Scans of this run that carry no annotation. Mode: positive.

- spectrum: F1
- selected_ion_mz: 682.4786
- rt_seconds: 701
"Mass","norm. int."
"175.1368","0.043"
"233.1812","0.033"
"387.2465","0.032"
"438.2964","0.031"
"447.3034","0.038"
"613.4949","0.053"
"657.4575","0.051"
"657.7781","0.053"
"661.4394","0.031"
"663.4545","0.053"
"667.4716","0.038"
"678.9594","0.036"
"679.4813","0.213"
"679.9940","0.138"
"680.1302","0.346"
"680.4701","0.358"
"680.6627","0.039"
"680.7992","0.274"
"682.4796","1.000"

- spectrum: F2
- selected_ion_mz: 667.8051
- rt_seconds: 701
"Mass","norm. int."
"117.0947","0.022"
"175.1365","0.012"
"186.1295","0.014"
"371.2512","0.012"
"380.2562","0.016"
"389.2607","0.017"
"409.2785","0.020"
"438.3012","0.020"
"438.8034","0.011"
"447.3030","0.025"
"467.3204","0.019"
"496.3395","0.016"
"505.3473","0.016"
"525.3662","0.014"
"554.3920","0.011"
"563.3911","0.017"
"621.4341","0.017"
"665.4578","0.057"
"665.7900","0.063"
"665.9907","0.022"
"666.1254","0.038"
"667.8053","1.000"

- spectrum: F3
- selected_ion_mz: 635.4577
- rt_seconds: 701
"Mass","norm. int."
"309.2879","0.068"
"310.2916","0.021"
"447.2972","0.015"
"632.1031","0.024"
"632.7762","0.055"
"633.1098","0.049"
"633.4388","0.068"
"633.7791","0.026"
"635.4570","1.000"

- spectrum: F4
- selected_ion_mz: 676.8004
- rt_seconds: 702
"Mass","norm. int."
"115.0790","0.058"
"117.0964","0.047"
"309.2842","0.038"
"371.2506","0.036"
"387.2445","0.039"
"445.2923","0.031"
"503.3247","0.031"
"619.4142","0.032"
"661.1312","0.035"
"661.4594","0.034"
"662.1355","0.036"
"673.4827","0.139"
"673.7964","0.054"
"673.9847","0.141"
"674.1335","0.053"
"674.4576","0.214"
"674.7068","0.165"
"674.7956","0.232"
"674.9608","0.134"
"675.1370","0.184"
"676.8020","1.000"

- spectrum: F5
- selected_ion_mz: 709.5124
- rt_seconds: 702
"Mass","norm. int."
"115.0765","0.030"
"117.0929","0.046"
"175.1368","0.051"
"233.1842","0.027"
"309.2879","0.049"
"389.2678","0.034"
"639.5125","0.277"
"640.5179","0.110"
"667.4719","0.058"
"667.8022","0.091"
"668.1381","0.027"
"705.8190","0.028"
"706.1542","0.186"
"706.4899","0.264"
"706.8206","0.171"
"707.0145","0.029"
"707.1566","0.102"
"707.4923","0.071"
"707.7228","0.062"
"707.8232","0.059"
"707.9814","0.029"
"709.5123","1.000"

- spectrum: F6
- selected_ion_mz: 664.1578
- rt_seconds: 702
"Mass","norm. int."
"117.0945","0.393"
"175.1367","0.410"
"186.1295","0.481"
"380.2566","0.521"
"389.2603","0.703"
"409.2779","0.730"
"438.3008","0.668"
"438.7994","0.467"
"447.3057","0.907"
"467.3232","0.546"
"467.8262","0.412"
"496.3424","0.479"
"496.8427","0.343"
"505.3483","0.680"
"525.3632","0.326"
"554.3839","0.361"
"563.3919","0.567"
"621.4351","0.548"
"661.4569","0.743"
"661.7872","0.726"
"662.1251","0.996"
"662.4640","1.000"

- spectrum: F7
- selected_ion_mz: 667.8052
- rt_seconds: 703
"Mass","norm. int."
"117.0947","0.019"
"313.2087","0.012"
"351.2335","0.010"
"371.2487","0.009"
"380.2540","0.014"
"389.2608","0.022"
"409.2773","0.015"
"438.2990","0.016"
"438.8019","0.009"
"447.3047","0.019"
"467.3193","0.019"
"496.3414","0.010"
"496.8403","0.009"
"505.3489","0.021"
"525.3631","0.013"
"554.3858","0.010"
"563.3900","0.015"
"621.4341","0.017"
"665.4554","0.034"
"665.7898","0.036"
"666.1240","0.020"
"667.8052","1.000"

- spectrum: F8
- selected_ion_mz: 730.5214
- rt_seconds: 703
"Mass","norm. int."
"99.0841","0.011"
"117.0972","0.010"
"157.1263","0.027"
"175.1370","0.012"
"186.1292","0.010"
"309.2891","0.078"
"310.2894","0.018"
"659.5396","0.015"
"667.4814","0.009"
"686.4562","0.010"
"700.4945","0.009"
"726.7459","0.010"
"726.8456","0.010"
"727.0044","0.010"
"727.4907","0.012"
"727.8347","0.009"
"728.1684","0.010"
"728.5164","0.020"
"728.8356","0.044"
"729.0070","0.010"
"730.5203","1.000"

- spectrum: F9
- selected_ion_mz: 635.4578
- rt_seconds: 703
"Mass","norm. int."
"309.2896","0.051"
"632.1004","0.032"
"632.2800","0.020"
"632.4367","0.075"
"632.7726","0.058"
"633.1063","0.077"
"633.4494","0.078"
"633.7807","0.037"
"633.8240","0.018"
"635.4583","1.000"

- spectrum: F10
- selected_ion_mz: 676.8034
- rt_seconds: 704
"Mass","norm. int."
"87.0478","0.038"
"115.0820","0.031"
"117.0925","0.039"
"157.1269","0.029"
"186.1329","0.022"
"447.3059","0.023"
"487.3322","0.023"
"661.1247","0.027"
"661.8025","0.029"
"673.4832","0.149"
"673.8022","0.028"
"673.9868","0.101"
"674.1309","0.020"
"674.4880","0.138"
"674.7036","0.057"
"674.7988","0.083"
"674.9473","0.054"
"674.9973","0.071"
"675.1278","0.075"
"675.2003","0.025"
"676.8024","1.000"

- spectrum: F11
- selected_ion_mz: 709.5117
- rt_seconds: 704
"Mass","norm. int."
"117.0949","0.023"
"157.1262","0.027"
"175.1396","0.024"
"309.2878","0.063"
"313.2022","0.019"
"447.3005","0.020"
"639.5179","0.055"
"640.5103","0.034"
"667.4717","0.042"
"667.8032","0.028"
"668.1431","0.035"
"686.1454","0.046"
"686.8216","0.021"
"693.4754","0.019"
"705.8187","0.022"
"706.1544","0.055"
"706.4860","0.092"
"706.8192","0.042"
"707.1597","0.050"
"707.4900","0.053"
"707.8206","0.028"
"709.5126","1.000"

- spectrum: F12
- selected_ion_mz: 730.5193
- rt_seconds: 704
"Mass","norm. int."
"115.0791","0.017"
"117.0957","0.017"
"157.1261","0.022"
"309.2875","0.085"
"310.2860","0.017"
"313.2042","0.015"
"389.2502","0.012"
"447.3006","0.012"
"667.4728","0.010"
"667.8057","0.014"
"676.8011","0.026"
"677.1352","0.012"
"686.4744","0.020"
"726.7484","0.013"
"727.1710","0.010"
"727.2549","0.011"
"727.4926","0.035"
"727.8338","0.016"
"728.1676","0.010"
"728.5145","0.028"
"728.8297","0.066"
"730.5201","1.000"

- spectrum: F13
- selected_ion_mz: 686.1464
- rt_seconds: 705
"Mass","norm. int."
"115.0780","0.056"
"117.0930","0.026"
"157.1251","0.023"
"175.1394","0.025"
"233.1798","0.022"
"309.2862","0.048"
"445.2843","0.022"
"447.3008","0.022"
"667.4695","0.164"
"667.8059","0.205"
"668.1384","0.134"
"668.4686","0.041"
"682.4764","0.105"
"682.7155","0.025"
"682.8145","0.091"
"682.9659","0.024"
"683.1477","0.036"
"683.2232","0.023"
"683.4681","0.038"
"684.1364","0.024"
"684.4618","0.022"
"686.1453","1.000"

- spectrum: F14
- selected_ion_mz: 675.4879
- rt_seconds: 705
"Mass","norm. int."
"87.0475","0.104"
"117.0938","0.203"
"157.1258","0.076"
"175.1398","0.073"
"313.2077","0.076"
"408.2689","0.072"
"417.2606","0.071"
"475.2975","0.108"
"481.3185","0.071"
"496.3447","0.087"
"505.3582","0.099"
"651.1115","0.084"
"661.4685","0.150"
"661.7982","0.188"
"662.1263","0.138"
"671.4869","0.078"
"671.9796","0.097"
"672.1348","0.139"
"672.4736","0.194"
"672.9769","0.104"
"673.1296","0.088"
"673.4835","1.000"

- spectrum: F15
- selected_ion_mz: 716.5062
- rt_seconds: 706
"Mass","norm. int."
"115.0797","0.026"
"117.0957","0.037"
"157.1280","0.025"
"233.1818","0.032"
"389.2647","0.033"
"447.3050","0.028"
"505.3550","0.024"
"525.3672","0.024"
"667.4650","0.062"
"667.8002","0.065"
"668.1465","0.037"
"668.4719","0.027"
"691.4713","0.030"
"691.8118","0.029"
"713.5018","0.036"
"713.8304","0.035"
"714.1569","0.138"
"714.4248","0.026"
"714.4898","0.139"
"714.8228","0.176"
"714.9828","0.176"
"716.5033","1.000"

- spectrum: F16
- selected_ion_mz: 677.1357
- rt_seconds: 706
"Mass","norm. int."
"115.0778","0.029"
"117.0942","0.015"
"157.1255","0.020"
"389.2588","0.016"
"447.3036","0.021"
"495.2776","0.017"
"496.3456","0.016"
"505.3483","0.015"
"525.3606","0.017"
"533.3381","0.016"
"551.3417","0.015"
"607.4007","0.019"
"661.4645","0.040"
"661.8016","0.032"
"662.1310","0.029"
"673.4802","0.052"
"673.9872","0.089"
"674.4888","0.097"
"674.7053","0.028"
"674.9926","0.059"
"675.4951","0.039"
"677.1361","1.000"

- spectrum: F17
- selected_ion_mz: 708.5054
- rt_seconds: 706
"Mass","norm. int."
"101.0618","0.018"
"157.1240","0.018"
"309.2880","0.071"
"310.2902","0.022"
"495.2778","0.039"
"551.3413","0.063"
"552.3461","0.039"
"607.4042","0.073"
"608.4108","0.053"
"663.4683","0.066"
"664.4763","0.030"
"667.4667","0.016"
"686.1463","0.019"
"686.4750","0.021"
"686.8094","0.017"
"705.1588","0.014"
"705.4894","0.041"
"705.8165","0.027"
"706.1469","0.029"
"706.4828","0.030"
"706.8289","0.017"
"708.5047","1.000"

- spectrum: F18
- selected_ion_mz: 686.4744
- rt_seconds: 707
"Mass","norm. int."
"115.0787","0.015"
"117.0921","0.019"
"157.1264","0.012"
"175.1353","0.014"
"233.1820","0.010"
"309.2885","0.034"
"371.2486","0.013"
"554.3840","0.012"
"667.4691","0.060"
"667.8030","0.080"
"668.1414","0.039"
"682.9731","0.021"
"683.1419","0.017"
"683.2175","0.014"
"683.4319","0.011"
"683.4685","0.013"
"684.4638","0.028"
"684.8080","0.012"
"686.4705","1.000"

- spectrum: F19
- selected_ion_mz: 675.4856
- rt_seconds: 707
"Mass","norm. int."
"87.0459","0.200"
"371.2502","0.097"
"389.2614","0.153"
"438.3014","0.105"
"447.2990","0.130"
"475.2991","0.099"
"495.2829","0.170"
"551.3466","0.143"
"591.3868","0.102"
"607.4048","0.151"
"661.4696","0.274"
"661.8032","0.371"
"662.1375","0.198"
"662.4722","0.098"
"663.4666","0.122"
"671.4684","0.114"
"671.9798","0.222"
"672.1337","0.098"
"672.4744","0.187"
"672.8001","0.098"
"673.1235","0.149"
"673.4850","1.000"

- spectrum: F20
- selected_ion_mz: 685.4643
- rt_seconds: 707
"Mass","norm. int."
"115.0778","0.243"
"117.0921","0.118"
"175.1393","0.132"
"309.2879","0.153"
"445.2903","0.136"
"505.3488","0.135"
"609.4124","0.153"
"665.4754","0.122"
"667.4689","0.467"
"667.8045","0.513"
"668.1425","0.212"
"668.4729","0.144"
"681.8121","0.266"
"681.9628","0.482"
"682.1466","0.419"
"682.2120","0.859"
"682.4690","1.000"
"682.7169","0.546"
"682.8083","0.374"
"682.9690","0.192"
"683.4678","0.150"

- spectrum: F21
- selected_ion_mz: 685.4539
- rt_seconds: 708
"Mass","norm. int."
"309.2851","0.007"
"609.4113","0.005"
"667.4709","0.010"
"667.7983","0.008"
"681.8121","0.006"
"681.9658","0.008"
"682.1427","0.008"
"682.2166","0.016"
"682.4677","0.025"
"682.7131","0.006"
"682.8099","0.005"
"682.9623","0.005"
"685.4537","1.000"

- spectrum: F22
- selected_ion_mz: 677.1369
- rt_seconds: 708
"Mass","norm. int."
"87.0480","0.021"
"175.1378","0.017"
"389.2589","0.019"
"439.2155","0.029"
"495.2791","0.115"
"496.2844","0.025"
"525.3640","0.017"
"551.3412","0.141"
"552.3459","0.039"
"607.4061","0.140"
"608.4073","0.031"
"661.4657","0.018"
"661.8009","0.035"
"662.1324","0.022"
"663.4709","0.092"
"664.4734","0.029"
"673.4877","0.025"
"673.9843","0.061"
"674.4930","0.043"
"674.9913","0.031"
"675.5001","0.027"
"677.1363","1.000"

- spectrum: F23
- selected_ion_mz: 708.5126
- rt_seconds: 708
"Mass","norm. int."
"309.2841","0.095"
"439.2120","0.079"
"495.2786","0.505"
"496.2848","0.146"
"497.2872","0.038"
"551.3427","0.692"
"552.3455","0.260"
"553.3480","0.056"
"607.4069","0.820"
"608.4097","0.342"
"609.4139","0.054"
"663.4703","0.773"
"664.4710","0.334"
"665.4792","0.075"
"686.1436","0.057"
"686.4812","0.038"
"686.8121","0.038"
"704.9755","0.038"
"705.4768","0.069"
"705.8154","0.036"
"706.1503","0.044"
"708.5061","1.000"

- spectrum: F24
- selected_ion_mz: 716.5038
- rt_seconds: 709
"Mass","norm. int."
"115.0772","0.027"
"117.0946","0.059"
"157.1065","0.044"
"175.1366","0.067"
"233.1813","0.039"
"309.2912","0.037"
"495.2812","0.025"
"505.3434","0.035"
"667.8075","0.062"
"668.1384","0.032"
"687.4869","0.027"
"694.8101","0.047"
"695.4763","0.043"
"696.4767","0.028"
"713.4913","0.058"
"714.1514","0.343"
"714.3831","0.027"
"714.4897","0.566"
"714.7271","0.033"
"714.8220","0.363"
"714.9871","0.213"
"716.5021","1.000"

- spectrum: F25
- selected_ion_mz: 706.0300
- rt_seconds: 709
"Mass","norm. int."
"309.2874","0.077"
"439.2149","0.122"
"495.2779","0.612"
"496.2817","0.167"
"551.3422","0.884"
"552.3450","0.244"
"607.4069","0.969"
"608.4102","0.260"
"609.4136","0.051"
"663.4697","1.000"
"664.4766","0.267"
"665.4731","0.053"
"686.1407","0.090"
"686.4749","0.056"
"702.1624","0.074"
"702.4989","0.242"
"702.8275","0.077"
"703.0048","0.151"
"703.5069","0.095"
"703.9780","0.129"
"704.2277","0.176"
"704.4797","0.208"

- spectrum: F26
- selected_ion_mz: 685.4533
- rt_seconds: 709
"Mass","norm. int."
"309.2861","0.006"
"681.9641","0.007"
"682.1446","0.005"
"682.2148","0.011"
"682.4697","0.015"
"682.7221","0.007"
"685.4533","1.000"

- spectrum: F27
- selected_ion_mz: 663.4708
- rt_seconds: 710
"Mass","norm. int."
"117.0939","0.129"
"175.1357","0.097"
"371.2503","0.085"
"389.2606","0.100"
"409.2822","0.182"
"439.2155","0.455"
"447.3092","0.115"
"467.3201","0.109"
"495.2790","1.000"
"496.2819","0.431"
"496.3395","0.123"
"497.2898","0.086"
"551.3433","0.846"
"552.3446","0.304"
"607.4056","0.472"
"608.4105","0.223"
"612.4231","0.099"
"659.9573","0.088"
"660.1996","0.091"
"660.4535","0.230"
"661.4472","0.087"
"663.4699","0.281"

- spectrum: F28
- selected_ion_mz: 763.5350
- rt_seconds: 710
"Mass","norm. int."
"101.0734","1.000"
"102.0770","0.038"
"117.0923","0.033"
"164.0113","0.038"
"186.1350","0.032"
"621.5051","0.041"
"740.5156","0.033"
"759.5294","0.031"
"759.8566","0.166"
"760.0487","0.109"
"760.1934","0.157"
"760.5463","0.982"
"760.8647","0.049"
"761.0488","0.745"
"761.5535","0.432"
"761.8580","0.048"
"763.5255","0.154"

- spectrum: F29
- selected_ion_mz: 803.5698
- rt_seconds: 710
"Mass","norm. int."
"99.0833","0.013"
"115.0783","0.018"
"117.0954","0.019"
"138.1072","0.014"
"157.1253","0.023"
"175.1381","0.020"
"184.0791","0.037"
"309.2853","0.080"
"577.4584","0.013"
"737.5043","0.018"
"748.8583","0.014"
"749.8569","0.013"
"779.5489","0.027"
"779.8805","0.039"
"800.2126","0.026"
"800.5342","0.025"
"800.5685","0.028"
"800.8923","0.023"
"801.0773","0.024"
"801.2267","0.026"
"801.5690","0.034"
"803.5693","1.000"

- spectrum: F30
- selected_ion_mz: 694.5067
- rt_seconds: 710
"Mass","norm. int."
"117.0959","0.043"
"157.1241","0.045"
"309.2868","0.105"
"351.2336","0.045"
"389.2614","0.049"
"447.3021","0.038"
"545.3766","0.048"
"627.5109","0.043"
"667.8034","0.044"
"671.1234","0.049"
"676.7982","0.067"
"677.1349","0.089"
"677.4694","0.081"
"691.1516","0.062"
"691.4728","0.382"
"691.8117","0.226"
"692.1431","0.235"
"692.4828","0.180"
"692.7218","0.046"
"692.8193","0.106"
"692.9710","0.342"
"694.5068","1.000"

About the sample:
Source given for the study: food metagenome
Mass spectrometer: maXis
Material: food
Method: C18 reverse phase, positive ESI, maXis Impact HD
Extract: ethanol-water
Title: GFOP - Food - Plate1-26;28
